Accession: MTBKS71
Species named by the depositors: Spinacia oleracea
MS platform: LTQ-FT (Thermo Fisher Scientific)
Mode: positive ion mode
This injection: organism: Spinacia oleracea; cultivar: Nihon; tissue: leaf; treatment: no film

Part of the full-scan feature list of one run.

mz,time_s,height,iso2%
614.264,2546,1.5e4,-
502.581,2546,9.8e3,-
483.273,2548,2.3e4,-
760.514,2548,1.9e4,-
758.627,2552,2.7e4,-
1382.090,2552,9.3e3,-
460.716,2552,8.9e3,-
789.784,2554,1.2e4,-
308.001,2556,1.7e4,-
745.494,2558,1.2e4,-
227.146,2561,1.8e4,-
309.998,2561,1.7e4,-
614.298,2561,1.7e4,-
552.869,2561,1.3e4,-
151.433,2561,1.1e4,-
394.912,2561,1.0e4,-
921.435,2561,9.3e3,-
460.728,2561,9.0e3,-
552.876,2561,8.6e3,-
936.560,2563,9.4e3,-
614.267,2565,1.6e4,-
691.047,2565,1.6e4,-
552.841,2565,1.4e4,-
789.765,2565,1.3e4,-
502.586,2565,1.0e4,-
394.889,2565,9.7e3,-
425.265,2565,8.0e3,-
151.433,2567,3.0e4,-
614.290,2567,1.7e4,-
227.149,2567,1.7e4,-
1360.871,2567,1.6e4,-
552.861,2567,1.5e4,-
502.602,2567,1.1e4,-
921.422,2567,9.4e3,-
425.285,2567,8.5e3,-
1338.843,2567,8.2e3,-
1239.892,2568,1.4e4,27
454.305,2568,1.4e4,-
1062.569,2568,1.2e4,-
1037.062,2568,1.2e4,-
921.391,2568,8.8e3,-
812.423,2570,9.3e3,-
394.903,2572,1.0e4,-
482.325,2572,9.7e3,-
614.276,2574,1.7e4,-
691.061,2574,1.7e4,-
552.852,2574,1.4e4,-
1382.080,2574,1.1e4,-
425.274,2574,9.5e3,-
789.781,2576,1.5e4,-
460.721,2579,1.1e4,-
691.096,2579,9.7e3,-
614.308,2579,9.2e3,-
541.282,2581,2.9e4,-
236.184,2581,2.0e4,-
308.001,2581,1.8e4,-
551.353,2581,1.7e4,-
394.895,2587,9.2e3,-
173.449,2587,8.2e3,-
480.309,2590,2.9e4,-
260.170,2590,1.7e4,-
1262.823,2590,1.3e4,-
552.842,2590,1.1e4,-
1128.619,2592,2.9e4,22
350.117,2592,2.3e4,-
1039.677,2592,1.8e4,20
308.001,2594,2.0e4,-
691.080,2594,1.4e4,-
789.803,2594,1.1e4,-
552.868,2594,1.1e4,-
541.616,2594,8.8e3,-
394.907,2594,8.4e3,-
614.282,2597,1.9e4,-
691.070,2597,1.8e4,-
552.855,2597,1.6e4,-
789.786,2597,1.4e4,-
394.898,2597,1.2e4,-
502.594,2597,1.2e4,-
425.274,2597,1.1e4,-
1382.091,2597,1.1e4,-
921.404,2597,1.1e4,-
1105.678,2597,1.0e4,-
368.572,2597,9.3e3,-
309.998,2599,1.8e4,-
449.267,2599,1.3e4,-
715.512,2601,2.4e4,-
614.264,2601,1.6e4,-
552.839,2601,1.4e4,-
425.263,2601,1.0e4,-
460.699,2601,9.6e3,-
394.886,2601,9.1e3,-
350.117,2603,2.1e4,-
552.817,2605,1.0e4,-
789.734,2605,9.1e3,-
760.514,2608,2.0e4,-
394.892,2608,8.5e3,-
571.474,2610,1.4e4,-
460.706,2610,8.2e3,-
691.032,2612,8.2e3,-
789.791,2616,1.2e4,-
236.184,2622,2.3e4,-
541.282,2628,2.5e4,-
886.555,2628,1.4e4,-
691.043,2630,1.6e4,-
552.838,2630,1.3e4,-
789.763,2630,1.3e4,-
394.886,2630,1.2e4,-
236.184,2632,2.2e4,-
469.355,2634,1.4e4,-
789.779,2634,1.4e4,-
812.419,2634,1.2e4,-
425.274,2634,1.1e4,-
394.897,2634,1.1e4,-
460.714,2634,9.9e3,-
502.597,2636,1.1e4,-
517.338,2638,1.0e4,-
691.079,2640,1.5e4,-
552.864,2640,1.3e4,-
789.800,2640,1.2e4,-
394.908,2640,1.1e4,-
1105.707,2640,9.6e3,-
921.429,2640,9.6e3,-
394.903,2641,9.4e3,-
1222.794,2645,9.2e3,-
552.844,2647,1.4e4,-
394.890,2647,9.7e3,-
502.587,2647,9.6e3,-
1382.054,2647,9.2e3,-
571.474,2649,1.3e4,-
236.184,2655,2.3e4,-
691.046,2657,1.7e4,-
1105.660,2659,9.1e3,-
447.251,2661,8.1e3,-
350.117,2663,2.1e4,-
789.779,2663,1.4e4,-
921.404,2663,1.1e4,-
1322.831,2663,9.5e3,-
1167.692,2663,8.7e3,-
614.290,2665,9.4e3,-
714.531,2667,1.2e4,-
350.117,2669,2.0e4,-
308.001,2669,1.7e4,-
691.069,2669,1.5e4,-
502.597,2669,1.0e4,-
614.280,2671,1.6e4,-
552.851,2671,1.5e4,-
394.899,2671,1.1e4,-
1382.077,2671,1.0e4,-
425.273,2671,1.0e4,-
541.616,2671,8.8e3,-
236.184,2673,2.2e4,-
309.998,2675,1.9e4,-
447.251,2677,1.0e4,-
921.369,2677,8.7e3,-
469.355,2679,1.3e4,-
614.241,2679,1.3e4,-
552.819,2679,1.0e4,-
236.184,2683,2.4e4,-
696.543,2683,9.7e3,-
541.282,2685,2.1e4,-
552.840,2685,1.5e4,-
551.353,2685,1.3e4,-
1105.647,2685,1.1e4,-
1382.047,2685,1.1e4,-
350.117,2687,2.0e4,-
308.001,2687,1.8e4,-
691.033,2689,1.6e4,-
394.883,2689,1.0e4,-
462.395,2689,9.4e3,-
764.533,2691,1.5e4,-
468.309,2691,1.1e4,-
683.423,2693,8.6e3,-
789.768,2695,1.3e4,-
236.185,2696,1.8e4,-
747.506,2696,1.7e4,-
614.284,2696,1.6e4,-
552.856,2696,1.4e4,-
394.900,2696,1.0e4,-
425.276,2696,9.6e3,-
729.495,2698,1.2e4,-
541.616,2698,8.8e3,-
638.441,2702,2.0e4,-
425.262,2702,1.1e4,-
737.497,2704,1.1e4,-
551.353,2704,1.1e4,-
541.283,2706,2.3e4,-
502.578,2710,1.0e4,-
736.493,2714,2.3e4,-
1141.661,2714,1.1e4,-
552.846,2716,1.1e4,-
691.053,2718,1.5e4,-
614.273,2718,1.4e4,-
691.010,2724,1.1e4,-
614.235,2724,1.0e4,-
552.813,2724,9.2e3,-
614.255,2729,2.2e4,-
691.034,2729,2.2e4,-
552.831,2729,1.7e4,-
789.752,2729,1.6e4,-
394.883,2729,1.5e4,-
502.575,2729,1.4e4,-
425.257,2729,1.4e4,-
921.371,2729,1.4e4,-
460.696,2729,1.3e4,-
1105.633,2729,1.3e4,-
368.558,2729,9.6e3,-
236.184,2731,2.1e4,-
614.245,2731,1.7e4,-
691.022,2731,1.5e4,-
789.734,2731,1.3e4,-
502.569,2731,9.4e3,-
309.998,2733,1.9e4,-
1278.710,2733,1.8e4,-
1279.212,2739,2.8e4,-
506.325,2739,1.5e4,-
1287.706,2739,9.3e3,-
425.280,2742,9.3e3,-
552.840,2744,1.8e4,-
502.584,2744,1.3e4,-
425.266,2744,1.3e4,-
921.389,2744,1.3e4,-
1382.053,2744,1.2e4,-
1279.713,2746,2.2e4,-
691.046,2746,2.1e4,-
236.184,2746,2.0e4,-
614.266,2746,2.0e4,-
789.766,2746,1.6e4,-
954.575,2746,8.5e3,-
309.998,2748,2.0e4,-
614.253,2748,1.1e4,-
571.474,2748,9.8e3,-
1120.734,2749,2.2e4,-
853.143,2749,2.2e4,-
789.786,2749,1.6e4,-
394.900,2749,1.0e4,-
614.471,2749,9.8e3,-
376.033,2749,8.0e3,-
614.281,2751,2.1e4,-
552.855,2751,1.8e4,-
921.406,2751,1.4e4,-
394.895,2751,1.4e4,-
502.596,2751,1.3e4,-
425.275,2751,1.3e4,-
1382.083,2751,1.2e4,-
460.714,2751,1.1e4,-
1105.680,2751,9.9e3,-
1165.673,2751,9.6e3,-
368.573,2751,8.5e3,-
976.552,2751,7.9e3,-
784.479,2753,1.2e4,-
596.477,2753,9.0e3,-
1314.624,2753,8.1e3,-
462.395,2755,2.6e4,-
786.575,2755,2.3e4,-
853.477,2755,2.1e4,-
496.341,2755,1.8e4,-
789.771,2755,1.7e4,-
541.277,2755,9.7e3,-
1022.665,2755,9.2e3,-
311.995,2755,9.1e3,-
939.598,2756,3.1e4,-
654.511,2756,3.1e4,-
812.619,2756,2.3e4,-
691.055,2756,2.2e4,-
614.270,2756,1.9e4,-
552.844,2756,1.7e4,-
393.300,2756,1.5e4,-
204.498,2756,1.3e4,-
960.578,2756,1.1e4,-
1099.894,2756,8.7e3,-
757.527,2758,1.8e4,-
394.891,2758,1.3e4,-
502.586,2758,1.3e4,-
1007.646,2758,1.2e4,-
381.036,2758,1.2e4,-
1104.710,2758,9.2e3,-
378.030,2758,8.9e3,-
601.411,2758,8.6e3,-
308.001,2760,2.5e4,-
552.831,2760,2.1e4,-
595.474,2760,1.9e4,-
1055.774,2760,1.8e4,24
852.808,2760,1.5e4,-
502.579,2760,1.5e4,-
394.884,2760,1.5e4,-
800.656,2760,1.1e4,-
968.635,2760,1.0e4,-
368.558,2760,9.3e3,-
613.468,2761,2.2e4,-
368.566,2761,8.5e3,-
921.390,2763,1.3e4,-
460.698,2763,1.3e4,-
787.578,2763,1.1e4,-
1286.704,2763,1.1e4,-
1098.890,2763,1.1e4,-
822.639,2763,9.2e3,-
262.207,2763,8.1e3,-
236.184,2765,1.9e4,-
1021.661,2765,1.2e4,-
1261.699,2765,9.1e3,-
335.259,2767,1.4e4,-
306.741,2767,1.3e4,-
583.416,2768,2.7e4,-
759.575,2768,1.7e4,-
389.112,2768,1.2e4,-
975.547,2768,1.1e4,-
691.042,2770,2.6e4,-
959.574,2770,1.7e4,-
382.030,2770,8.2e3,-
308.001,2772,2.3e4,-
425.259,2772,1.4e4,-
309.998,2773,2.5e4,-
236.184,2773,2.4e4,-
614.251,2773,2.0e4,-
425.253,2773,1.1e4,-
460.689,2773,1.0e4,-
691.026,2775,2.0e4,-
758.531,2777,1.3e4,-
381.036,2777,1.1e4,-
204.498,2777,9.9e3,-
1146.758,2777,9.2e3,-
335.258,2777,9.0e3,-
595.474,2779,1.3e4,-
378.030,2779,8.5e3,-
691.065,2782,1.7e4,-
614.285,2782,1.6e4,-
789.784,2782,1.5e4,-
1105.679,2782,1.2e4,-
921.410,2782,1.1e4,-
502.599,2782,1.1e4,-
425.277,2782,9.9e3,-
460.716,2782,9.8e3,-
394.900,2782,9.6e3,-
425.271,2782,9.3e3,-
308.001,2784,2.2e4,-
339.346,2784,1.1e4,-
614.271,2786,1.9e4,-
552.846,2786,1.6e4,-
691.051,2788,2.0e4,-
789.767,2788,1.5e4,-
460.703,2788,1.1e4,-
425.266,2788,1.1e4,-
1105.657,2788,1.0e4,-
614.261,2790,1.7e4,-
1134.750,2790,1.3e4,-
322.275,2792,3.1e4,-
691.040,2792,1.8e4,-
552.832,2794,1.2e4,-
236.184,2795,2.3e4,-
350.117,2795,1.7e4,-
1382.046,2795,1.0e4,-
308.001,2801,2.0e4,-
469.355,2801,1.1e4,-
599.411,2803,9.9e3,-
381.036,2803,8.7e3,-
1105.632,2803,7.9e3,-
614.290,2807,1.2e4,-
425.275,2807,8.6e3,-
885.552,2809,1.0e4,-
552.836,2811,1.4e4,-
660.425,2811,1.1e4,-
425.263,2811,1.1e4,-
753.554,2812,2.0e4,-
614.262,2812,1.8e4,-
541.616,2812,8.6e3,-
308.001,2814,1.8e4,-
592.503,2814,9.3e3,-
502.589,2814,8.9e3,-
551.854,2816,8.4e3,-
460.708,2816,8.0e3,-
236.184,2818,2.3e4,-
350.117,2818,1.9e4,-
691.062,2818,1.5e4,-
614.277,2818,1.5e4,-
552.854,2818,1.2e4,-
789.781,2818,1.2e4,-
502.593,2818,9.0e3,-
915.607,2824,1.5e4,-
541.282,2826,2.2e4,-
591.500,2828,2.4e4,-
617.421,2828,1.8e4,-
614.268,2828,1.2e4,-
368.566,2828,8.7e3,-
311.995,2828,8.2e3,-
236.184,2829,2.4e4,-
932.634,2831,2.8e4,-
469.355,2831,1.4e4,-
760.514,2833,1.3e4,-
583.416,2833,9.9e3,-
635.432,2835,1.7e4,-
789.757,2835,1.4e4,-
394.885,2835,1.1e4,-
368.560,2835,8.1e3,-
614.273,2839,1.9e4,-
691.055,2839,1.9e4,-
552.848,2839,1.6e4,-
551.353,2839,1.2e4,-
502.587,2839,1.1e4,-
541.282,2844,2.2e4,-
350.117,2844,1.6e4,-
